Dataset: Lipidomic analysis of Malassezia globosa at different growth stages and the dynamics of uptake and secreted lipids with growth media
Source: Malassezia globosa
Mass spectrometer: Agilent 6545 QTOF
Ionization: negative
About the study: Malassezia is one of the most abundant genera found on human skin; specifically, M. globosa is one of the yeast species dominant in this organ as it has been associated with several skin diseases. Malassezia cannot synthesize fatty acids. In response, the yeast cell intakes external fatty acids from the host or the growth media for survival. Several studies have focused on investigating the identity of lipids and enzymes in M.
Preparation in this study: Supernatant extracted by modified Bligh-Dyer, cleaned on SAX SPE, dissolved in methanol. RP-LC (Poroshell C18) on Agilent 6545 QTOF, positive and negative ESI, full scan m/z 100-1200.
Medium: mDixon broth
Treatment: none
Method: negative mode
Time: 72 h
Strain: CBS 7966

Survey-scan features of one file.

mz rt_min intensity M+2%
542.320 20.66 9.2e2 -
490.315 20.66 9.1e2 -
297.154 20.67 1.2e3 -
1176.783 20.68 1.1e3 -
255.234 20.69 8.4e2 -
128.002 20.73 1.3e3 -
219.028 20.73 8.3e2 -
501.307 20.74 9.8e2 -
161.005 20.74 9.4e2 -
174.007 20.75 1.4e3 -
175.004 20.76 1.5e3 -
415.319 20.76 1.3e3 -
321.212 20.76 9.5e2 -
453.291 20.79 1.4e3 -
265.149 20.79 1.4e3 -
218.031 20.79 1.1e3 -
162.007 20.82 9.8e2 -
415.310 20.82 1.3e3 -
461.329 20.82 1.2e3 -
415.324 20.82 1.1e3 -
235.024 20.84 1.0e3 -
561.329 20.85 9.5e2 -
157.014 20.85 1.5e3 -
219.028 20.87 1.1e3 -
248.971 20.87 1.1e3 -
429.268 20.89 8.6e2 -
147.009 20.89 1.6e3 -
202.019 20.90 1.6e3 -
116.025 20.90 9.1e2 -
381.233 20.90 1.3e3 -
607.460 20.90 8.5e2 -
118.997 20.91 1.2e3 -
157.015 20.92 1.4e3 -
175.873 20.92 1.1e3 -
204.018 20.93 1.7e3 -
104.001 20.97 1.1e3 -
490.319 20.98 1.0e3 -
205.052 20.99 9.6e2 -
559.328 21.00 1.1e3 -
116.928 21.01 1.5e3 -
415.320 21.02 1.5e3 -
1597.379 21.02 9.0e2 -
202.019 21.03 1.4e3 -
149.005 21.03 9.9e2 -
257.937 21.05 9.5e2 -
104.997 21.05 1.8e3 -
462.314 21.05 1.0e3 -
763.602 21.05 8.8e2 -
399.313 21.06 8.5e2 -
825.630 21.06 1.3e3 -
415.307 21.06 1.3e3 -
175.021 21.07 9.3e2 -
335.012 21.07 9.0e2 -
207.010 21.07 1.0e3 -
161.005 21.07 1.0e3 -
490.319 21.07 9.2e2 -
557.370 21.08 1.3e3 -
216.016 21.09 9.1e2 -
145.897 21.10 8.8e2 -
309.174 21.11 1.4e3 -
824.632 21.11 9.5e2 -
339.328 21.11 8.4e2 -
158.976 21.11 8.3e2 -
218.928 21.12 1.4e3 -
559.327 21.13 1.2e3 -
240.061 21.13 1.1e3 -
149.008 21.14 1.2e3 -
224.030 21.14 8.8e2 -
429.304 21.15 1.6e3 -
415.315 21.15 1.4e3 -
144.052 21.15 9.6e2 -
533.322 21.15 8.4e2 -
462.313 21.15 9.9e2 -
314.080 21.15 9.3e2 -
1759.415 21.15 8.9e2 -
762.607 21.16 1.2e3 -
255.234 21.16 8.8e2 -
218.031 21.16 8.8e2 -
755.625 21.16 1.8e3 -
1453.337 21.16 1.7e3 -
1762.413 21.16 1.2e3 63
128.999 21.16 1.2e3 -
1457.335 21.17 1.8e3 -
1570.330 21.17 1.7e3 -
1567.330 21.17 1.4e3 -
297.048 21.17 1.2e3 -
371.068 21.17 1.1e3 -
701.586 21.18 9.1e2 -
163.003 21.19 1.2e3 -
399.310 21.19 8.3e2 -
503.322 21.20 8.7e2 -
561.329 21.20 8.3e2 -
142.925 21.22 1.1e3 -
530.320 21.23 1.5e3 -
443.320 21.23 8.4e2 -
428.309 21.24 8.7e2 -
206.014 21.25 9.4e2 -
415.317 21.26 1.3e3 -
157.013 21.27 1.3e3 -
146.012 21.28 1.5e3 -
